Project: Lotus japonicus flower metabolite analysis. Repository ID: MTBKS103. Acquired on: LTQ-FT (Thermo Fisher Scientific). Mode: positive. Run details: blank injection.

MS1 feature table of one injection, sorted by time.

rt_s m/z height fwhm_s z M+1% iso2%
1333 240.179 2.4e4 3 - - -
1342 240.182 2.9e4 4 - - -
1342 324.206 4.6e3 4 - - -
1343 294.259 2.4e3 6 - - -
1343 261.131 2.3e3 15 - - -
1346 322.295 2.9e3 110 - - -
1352 271.187 1.1e4 3 - - -
1353 239.150 1.2e4 3 - - -
1357 253.220 4.8e3 3 - - -
1357 261.131 1.8e3 20 - - -
1359 324.206 6.3e3 3 - - -
1364 252.217 2.2e4 62 - - -
1364 267.236 4.7e3 383 - - -
1365 271.188 1.2e4 3 - - -
1368 324.207 5.6e3 5 - - -
1374 294.259 2.6e3 12 - - -
1374 240.179 2.6e4 3 - - -
1377 280.248 1.8e3 17 - - -
1385 280.248 1.9e3 17 - - -
1387 324.205 6.5e3 3 - - -
1392 253.219 5.2e3 3 - - -
1392 294.259 2.1e3 4 - - -
1393 240.180 2.3e4 3 - - -
1396 207.159 3.8e4 3 - - -
1399 207.160 4.0e4 3 - - -
1403 328.225 2.3e5 3 - - -
1403 284.180 3.3e4 4 - - -
1404 267.236 3.9e3 4 - - -
1406 300.196 5.9e3 14 - - -
1407 283.175 3.8e4 14 - - -
1407 328.233 1.7e5 30 1 16 -
1407 300.202 1.2e5 13 1 14 -
1416 240.182 1.4e4 3 - - -
1418 329.233 3.0e4 4 - - -
1419 306.158 7.4e3 3 - - -
1420 285.210 2.1e3 4 - - -
1421 328.227 8.1e3 17 - - -
1424 305.157 3.3e4 6 - - -
1424 240.181 1.3e4 3 - - -
1430 284.178 3.8e4 4 - - -
